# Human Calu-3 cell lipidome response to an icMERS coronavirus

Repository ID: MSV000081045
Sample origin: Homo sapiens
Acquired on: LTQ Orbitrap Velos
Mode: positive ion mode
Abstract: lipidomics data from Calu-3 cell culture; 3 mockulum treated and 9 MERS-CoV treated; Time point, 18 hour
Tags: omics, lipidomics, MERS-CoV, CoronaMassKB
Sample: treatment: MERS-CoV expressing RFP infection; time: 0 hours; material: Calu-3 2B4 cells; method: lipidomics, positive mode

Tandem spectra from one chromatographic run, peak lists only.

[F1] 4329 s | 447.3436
"m/z","rel. int."
"85.033","25"
"99.039","21"
"141.008","84"
"148.930","10"
"289.069","100"
"307.199","40"
"429.396","5"

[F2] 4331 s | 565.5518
"m/z","rel. int."
"113.118","16"
"123.053","17"
"127.088","25"
"137.114","14"
"141.124","21"
"151.128","20"
"155.132","38"
"169.065","38"
"183.176","25"
"197.231","16"
"225.229","37"
"239.215","47"
"253.263","40"
"257.320","12"
"263.292","23"
"267.308","14"
"281.224","100"
"291.305","22"
"297.326","32"
"309.314","96"
"325.368","27"
"327.405","12"
"505.456","29"
"507.393","19"
"529.502","11"
"546.623","14"
"547.579","70"
"548.574","34"

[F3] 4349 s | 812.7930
"m/z","rel. int."
"169.889","5"
"184.073","100"
"185.874","6"
"213.023","6"
"233.185","6"
"300.075","8"
"335.078","6"
"444.843","5"
"547.771","6"
"553.883","6"
"574.443","6"
"606.951","6"
"781.878","6"

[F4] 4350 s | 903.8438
"m/z","rel. int."
"578.632","5"
"602.608","7"
"603.643","44"
"604.633","100"
"629.699","5"
"630.739","7"
"868.991","5"
"885.418","7"
"886.837","43"

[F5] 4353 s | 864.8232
"m/z","rel. int."
"537.625","6"
"538.676","7"
"539.683","5"
"551.530","7"
"562.636","4"
"563.580","36"
"564.630","54"
"565.600","87"
"566.608","9"
"567.718","12"
"577.638","34"
"578.647","8"
"579.664","17"
"589.601","11"
"590.653","53"
"591.615","100"
"592.609","9"
"593.663","11"
"605.619","10"
"846.185","5"
"847.194","18"
"847.870","53"

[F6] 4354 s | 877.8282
"m/z","rel. int."
"575.633","4"
"576.641","6"
"577.592","47"
"578.588","100"
"603.570","18"
"604.614","43"
"606.663","6"
"859.880","5"
"860.841","24"

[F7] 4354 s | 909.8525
"m/z","rel. int."
"578.557","10"
"579.580","23"
"580.584","18"
"581.571","14"
"582.591","8"
"605.591","11"
"606.624","51"
"607.623","100"
"608.602","88"
"609.602","39"
"610.596","29"
"634.623","12"
"635.645","21"
"636.629","19"
"892.843","14"

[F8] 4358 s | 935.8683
"m/z","rel. int."
"550.630","5"
"551.564","8"
"552.624","5"
"577.555","8"
"578.562","23"
"579.547","28"
"580.559","20"
"603.604","5"
"604.635","18"
"605.618","44"
"606.598","51"
"607.612","59"
"608.593","36"
"631.639","5"
"632.668","27"
"633.613","57"
"634.624","91"
"635.633","100"
"636.618","72"
"660.664","15"
"661.639","34"
"662.642","29"
"663.634","7"
"664.658","5"
"690.661","4"
"917.780","12"
"918.867","52"

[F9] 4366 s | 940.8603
"m/z","rel. int."
"563.654","6"
"591.689","37"
"593.756","9"
"594.707","25"
"595.713","23"
"613.692","4"
"639.695","5"
"641.695","13"
"653.763","5"
"655.706","7"
"667.812","5"
"683.718","4"
"923.926","100"

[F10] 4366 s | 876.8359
"m/z","rel. int."
"563.574","4"
"575.531","7"
"577.550","100"
"591.592","4"
"603.580","48"
"605.567","6"
"859.812","19"

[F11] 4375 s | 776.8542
"m/z","rel. int."
"370.401","10"
"392.379","6"
"757.887","4"
"758.964","21"
"759.883","100"

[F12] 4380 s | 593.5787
"m/z","rel. int."
"123.038","19"
"126.948","21"
"135.069","25"
"141.053","19"
"149.001","18"
"155.062","25"
"169.071","27"
"183.114","26"
"197.181","25"
"205.226","21"
"253.210","36"
"254.279","27"
"281.332","20"
"289.231","27"
"290.216","48"
"291.241","34"
"292.246","20"
"307.271","53"
"308.272","82"
"309.265","100"
"310.357","63"
"318.346","23"
"324.278","27"
"325.306","19"
"335.330","25"
"336.274","49"
"337.361","30"
"575.548","29"

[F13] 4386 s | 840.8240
"m/z","rel. int."
"93.016","76"
"134.075","86"
"239.091","72"
"386.887","89"
"487.498","74"
"693.106","73"
"719.979","100"

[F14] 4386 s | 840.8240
"m/z","rel. int."
"495.546","5"
"504.476","6"
"528.531","5"
"537.568","7"
"539.590","7"
"553.691","6"
"559.680","6"
"563.608","6"
"565.550","9"
"566.680","28"
"567.645","19"
"580.715","9"
"588.717","7"
"677.755","5"
"687.040","5"
"698.809","5"
"763.474","5"
"780.804","12"
"781.864","14"
"782.928","15"
"785.119","5"
"793.644","7"
"796.941","6"
"804.878","6"
"811.749","5"
"822.784","100"
"823.716","52"
"824.629","6"

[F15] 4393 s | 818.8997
"m/z","rel. int."
"506.566","3"
"507.569","1"
"534.597","3"
"535.601","1"
"562.628","8"
"563.632","3"
"564.636","1"
"566.624","1"
"590.660","3"
"591.663","1"
"800.897","4"
"801.901","2"
"802.901","1"
"818.905","100"

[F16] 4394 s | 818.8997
"m/z","rel. int."
"506.786","14"
"534.876","14"
"562.859","39"
"590.937","15"
"801.167","100"

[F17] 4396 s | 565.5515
"m/z","rel. int."
"113.092","19"
"123.080","10"
"127.081","31"
"137.093","9"
"141.112","12"
"155.079","29"
"165.165","8"
"183.230","29"
"197.178","14"
"211.238","11"
"225.214","19"
"239.303","30"
"253.256","37"
"281.263","51"
"297.360","43"
"309.346","100"
"311.353","8"
"325.303","15"
"327.372","14"
"434.488","11"
"505.483","19"
"507.360","16"
"523.610","7"
"529.514","11"
"546.766","13"
"547.571","79"
"548.571","57"

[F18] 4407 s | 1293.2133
"m/z","rel. int."
"666.668","6"
"681.785","4"
"694.774","7"
"706.512","4"
"708.814","5"
"1006.005","3"
"1041.967","3"
"1097.828","2"
"1105.353","2"
"1135.493","2"
"1191.324","3"
"1196.359","3"
"1203.433","2"
"1219.302","3"
"1230.343","3"
"1231.456","3"
"1232.684","3"
"1233.339","10"
"1235.296","7"
"1237.214","3"
"1257.168","3"
"1260.920","3"
"1263.307","3"
"1274.561","6"
"1275.390","48"
"1276.421","12"
"1284.846","2"
"1293.195","100"

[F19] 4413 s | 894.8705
"m/z","rel. int."
"495.689","4"
"537.618","6"
"538.671","11"
"539.735","8"
"552.682","6"
"563.677","5"
"564.679","6"
"565.661","12"
"566.608","11"
"567.776","12"
"578.682","5"
"579.714","8"
"592.727","10"
"593.693","30"
"594.795","26"
"595.751","21"
"606.712","5"
"607.685","16"
"619.728","23"
"620.758","67"
"621.746","100"
"635.785","13"
"648.858","8"
"649.743","21"
"834.961","6"
"835.840","12"
"876.895","37"
"877.919","91"

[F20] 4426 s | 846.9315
"m/z","rel. int."
"534.596","4"
"535.600","2"
"562.628","1"
"590.659","7"
"591.662","3"
"594.653","1"
"828.927","4"
"829.929","2"
"830.933","1"
"846.934","100"

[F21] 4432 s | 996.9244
"m/z","rel. int."
"118.922","36"
"176.953","39"
"178.002","46"
"308.091","48"
"315.267","39"
"485.889","38"
"692.655","51"
"745.507","100"
"778.183","45"
"879.339","40"
"979.036","52"
"994.340","40"

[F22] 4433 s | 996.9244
"m/z","rel. int."
"627.580","9"
"628.634","6"
"647.767","39"
"649.925","9"
"650.701","20"
"651.757","25"
"712.701","5"
"713.672","8"
"714.760","9"
"723.699","25"
"738.940","6"
"908.993","5"
"911.846","29"
"923.041","4"
"936.883","8"
"938.936","18"
"955.193","5"
"979.022","46"
"979.925","100"
"980.648","5"

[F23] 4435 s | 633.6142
"m/z","rel. int."
"135.034","8"
"137.082","9"
"149.155","10"
"151.152","7"
"165.158","9"
"219.204","9"
"239.258","11"
"253.153","7"
"261.166","8"
"265.301","10"
"279.343","7"
"295.279","14"
"297.275","12"
"309.363","7"
"321.314","17"
"349.391","9"
"351.249","8"
"359.432","49"
"373.411","9"
"377.397","100"
"391.416","25"
"545.266","8"
"559.452","18"
"571.645","8"
"573.507","19"
"597.689","9"
"615.626","94"
"616.665","12"

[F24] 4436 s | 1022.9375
"m/z","rel. int."
"611.629","6"
"639.647","7"
"653.623","6"
"673.690","11"
"675.749","49"
"676.773","10"
"677.765","9"
"721.817","6"
"723.817","6"
"937.897","12"
"1004.455","6"
"1005.293","25"
"1005.990","100"

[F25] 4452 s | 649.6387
"m/z","rel. int."
"155.039","8"
"165.130","8"
"169.100","9"
"183.108","18"
"197.167","14"
"211.203","10"
"225.003","13"
"233.213","9"
"239.236","14"
"253.266","13"
"267.247","9"
"281.323","15"
"297.320","9"
"309.314","8"
"324.330","9"
"337.343","7"
"364.695","8"
"373.400","31"
"374.403","47"
"375.405","38"
"391.355","47"
"392.379","100"
"393.427","84"
"589.457","16"
"591.519","9"
"593.289","34"
"631.502","56"
"632.608","12"

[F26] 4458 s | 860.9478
"m/z","rel. int."
"97.101","4"
"184.073","100"
"185.077","19"
"186.077","7"
"860.954","40"

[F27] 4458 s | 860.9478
"m/z","rel. int."
"184.054","10"
"370.449","7"
"589.696","4"
"842.326","9"
"843.356","63"
"844.006","100"

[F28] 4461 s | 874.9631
"m/z","rel. int."
"184.073","1"
"562.628","5"
"563.632","2"
"577.519","1"
"590.660","3"
"591.663","1"
"618.691","3"
"619.695","2"
"646.723","1"
"856.958","4"
"857.961","3"
"858.967","1"
"874.968","100"

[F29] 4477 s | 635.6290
"m/z","rel. int."
"575.422","9"
"577.484","4"
"617.547","23"
"618.838","100"

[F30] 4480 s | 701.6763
"m/z","rel. int."
"149.069","6"
"191.163","5"
"193.177","6"
"205.172","5"
"219.177","5"
"233.165","7"
"247.291","7"
"261.283","8"
"265.217","4"
"275.261","8"
"289.292","12"
"293.316","6"
"303.322","6"
"307.324","12"
"321.314","5"
"323.309","5"
"331.393","5"
"349.352","8"
"351.399","6"
"363.405","10"
"373.416","49"
"391.428","100"
"401.469","49"
"419.492","89"
"641.733","5"
"683.026","5"
"683.735","36"
"684.711","11"

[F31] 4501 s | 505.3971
"m/z","rel. int."
"411.385","6"
"417.281","8"
"429.392","7"
"444.534","4"
"445.478","25"
"446.361","4"
"447.352","18"
"459.556","4"
"461.502","9"
"469.384","6"
"486.564","6"
"487.499","100"
"488.456","30"
"496.913","14"

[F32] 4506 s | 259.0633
"m/z","rel. int."
"109.058","15"
"121.038","13"
"123.035","5"
"139.151","6"
"140.015","7"
"149.112","6"
"156.924","20"
"162.141","8"
"173.115","14"
"177.134","9"
"180.907","20"
"185.119","7"
"189.100","8"
"195.178","9"
"198.157","8"
"199.158","61"
"200.049","16"
"201.160","9"
"203.120","9"
"215.131","12"
"216.113","27"
"217.142","90"
"223.157","5"
"230.190","7"
"231.247","9"
"240.240","27"
"241.162","100"
"242.199","41"

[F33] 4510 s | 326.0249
"m/z","rel. int."
"137.051","5"
"237.070","5"
"238.049","5"
"249.040","4"
"252.265","5"
"263.097","4"
"264.300","4"
"265.175","13"
"266.025","100"
"267.105","37"
"268.228","9"
"280.097","8"
"283.192","6"
"284.269","11"
"289.230","6"
"290.231","8"
"291.229","4"
"307.202","52"
"308.226","77"
"309.222","26"

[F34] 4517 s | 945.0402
"m/z","rel. int."
"645.688","7"
"671.740","4"
"782.713","9"
"884.851","13"
"885.728","7"
"887.019","14"
"908.744","4"
"909.695","6"
"926.419","15"
"927.415","69"
"928.097","100"

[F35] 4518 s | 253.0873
"m/z","rel. int."
"59.069","12"
"123.035","4"
"138.078","10"
"153.110","4"
"168.951","10"
"178.171","8"
"192.938","63"
"194.986","34"
"196.140","22"
"197.111","5"
"207.243","8"
"209.180","5"
"211.007","90"
"217.114","11"
"225.209","4"
"235.105","100"
"236.183","15"

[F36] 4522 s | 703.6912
"m/z","rel. int."
"183.176","6"
"184.028","100"
"211.221","6"
"253.300","6"
"307.347","14"
"339.340","10"
"340.419","20"
"364.305","46"
"365.288","54"
"391.437","16"
"393.423","11"
"441.376","5"
"503.391","5"
"573.664","7"
"605.599","5"
"615.679","8"
"619.702","7"
"629.661","9"
"641.714","12"
"643.633","16"
"644.582","6"
"645.603","15"
"646.393","6"
"660.751","6"
"667.787","8"
"668.617","7"
"685.680","100"
"686.649","46"

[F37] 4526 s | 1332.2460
"m/z","rel. int."
"370.991","4"
"415.490","7"
"489.598","5"
"612.917","8"
"628.817","4"
"694.787","7"
"695.781","7"
"714.847","5"
"756.901","4"
"804.941","4"
"818.902","4"
"823.869","5"
"1037.157","4"
"1091.122","5"
"1159.105","8"
"1165.259","5"
"1242.660","5"
"1245.477","4"
"1258.407","6"
"1270.513","5"
"1272.308","12"
"1274.404","6"
"1296.337","7"
"1302.356","4"
"1313.731","10"
"1314.450","34"
"1315.286","100"

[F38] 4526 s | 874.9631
"m/z","rel. int."
"184.073","100"
"575.502","6"
"874.968","49"

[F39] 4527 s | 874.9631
"m/z","rel. int."
"184.076","24"
"549.515","4"
"551.688","4"
"575.608","68"
"577.720","33"
"601.706","27"
"603.634","36"
"689.843","17"
"789.719","5"
"790.711","9"
"814.594","12"
"815.810","12"
"816.759","11"
"839.057","5"
"839.958","8"
"856.903","46"
"857.959","100"

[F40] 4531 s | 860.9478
"m/z","rel. int."
"184.073","12"
"185.077","3"
"282.315","2"
"296.331","5"
"300.326","20"
"328.357","1"
"338.377","1"
"352.393","3"
"356.388","13"
"842.941","4"
"860.950","100"

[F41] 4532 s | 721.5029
"m/z","rel. int."
"184.073","100"
"185.077","9"
"272.295","5"
"282.317","4"
"300.326","8"
"310.346","16"
"338.378","14"
"340.393","11"
"356.388","18"

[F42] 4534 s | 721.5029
"m/z","rel. int."
"184.021","46"
"272.278","95"
"273.283","34"
"300.348","51"
"310.352","33"
"338.407","44"
"339.405","24"
"463.471","12"
"515.569","7"
"523.547","7"
"548.693","10"
"574.949","7"
"580.698","11"
"590.800","9"
"632.874","8"
"633.818","9"
"647.512","19"
"660.056","8"
"661.477","58"
"662.430","11"
"663.517","23"
"664.637","19"
"665.481","9"
"676.992","17"
"685.735","17"
"702.896","49"
"703.711","100"
"704.547","45"

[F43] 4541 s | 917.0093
"m/z","rel. int."
"469.477","3"
"532.067","4"
"592.791","4"
"603.721","8"
"615.652","3"
"617.756","13"
"633.327","4"
"754.751","4"
"783.818","4"
"787.268","5"
"798.742","4"
"831.769","9"
"832.605","7"
"856.918","9"
"857.714","14"
"858.755","5"
"859.393","21"
"872.665","5"
"873.999","4"
"880.818","9"
"881.966","7"
"885.389","5"
"887.500","3"
"899.018","45"
"900.024","74"
"900.803","6"
"907.785","4"
"917.009","100"

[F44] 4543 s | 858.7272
"m/z","rel. int."
"184.012","100"
"601.483","4"
"622.802","10"
"773.258","4"
"798.687","11"
"799.522","7"
"800.610","5"
"840.775","21"
"841.706","9"

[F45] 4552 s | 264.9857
"m/z","rel. int."
"221.992","16"
"222.976","100"
"223.978","44"
"224.978","13"
"241.987","5"
"251.983","4"
"264.986","38"

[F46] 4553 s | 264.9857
"m/z","rel. int."
"95.083","6"
"123.077","9"
"135.056","5"
"139.083","4"
"149.108","6"
"151.155","5"
"163.145","5"
"165.150","5"
"177.203","7"
"191.120","4"
"195.170","4"
"205.056","15"
"207.072","9"
"219.113","9"
"221.123","7"
"222.045","5"
"223.178","6"
"229.100","9"
"237.130","5"
"246.120","14"
"247.152","100"
"248.080","10"

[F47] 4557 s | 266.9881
"m/z","rel. int."
"111.076","6"
"123.022","15"
"137.122","5"
"151.122","5"
"169.056","32"
"179.107","7"
"183.045","6"
"184.969","4"
"191.233","4"
"193.141","8"
"195.178","4"
"203.147","14"
"206.100","7"
"207.097","19"
"208.129","5"
"209.086","17"
"210.257","6"
"211.210","9"
"221.170","11"
"223.185","5"
"224.066","5"
"225.190","12"
"231.206","23"
"239.181","5"
"248.255","14"
"249.201","100"
"250.228","7"

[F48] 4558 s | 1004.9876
"m/z","rel. int."
"683.494","13"
"693.428","13"
"702.688","15"
"703.600","12"
"725.301","12"
"731.950","17"
"774.606","13"
"790.631","12"
"797.047","18"
"837.630","12"
"861.774","19"
"874.870","11"
"919.599","13"
"920.435","19"
"922.923","17"
"930.986","15"
"933.961","15"
"942.076","11"
"943.483","19"
"944.793","24"
"945.681","25"
"946.983","33"
"960.876","13"
"963.732","17"
"970.035","15"
"974.652","11"
"986.870","100"
"987.849","52"

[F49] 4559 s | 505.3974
"m/z","rel. int."
"343.203","4"
"417.475","10"
"429.454","5"
"431.291","4"
"443.455","7"
"445.377","30"
"446.485","8"
"447.300","18"
"448.311","6"
"459.522","6"
"461.423","5"
"462.329","5"
"469.468","8"
"470.361","4"
"487.486","100"
"488.476","22"
"489.400","4"
"496.892","19"
"497.555","7"

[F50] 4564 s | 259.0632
"m/z","rel. int."
"114.050","7"
"137.138","4"
"141.129","5"
"156.945","10"
"158.044","7"
"159.118","4"
"161.127","16"
"167.162","4"
"181.180","5"
"185.190","22"
"189.213","6"
"195.049","5"
"199.174","29"
"200.193","11"
"202.127","5"
"203.118","6"
"212.084","7"
"213.112","12"
"216.190","4"
"217.098","74"
"223.186","6"
"226.067","5"
"240.256","19"
"241.196","100"
"242.153","17"

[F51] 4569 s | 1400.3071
"m/z","rel. int."
"393.427","7"
"395.440","6"
"409.441","7"
"543.698","5"
"618.679","5"
"652.720","8"
"821.781","8"
"852.157","6"
"886.966","8"
"1079.922","6"
"1091.229","11"
"1159.302","6"
"1177.101","6"
"1255.245","6"
"1287.359","6"
"1301.070","9"
"1306.514","6"
"1315.185","13"
"1329.305","6"
"1340.363","13"
"1341.481","9"
"1343.353","6"
"1351.155","11"
"1356.473","8"
"1358.071","6"
"1381.760","16"
"1382.425","34"
"1383.306","100"
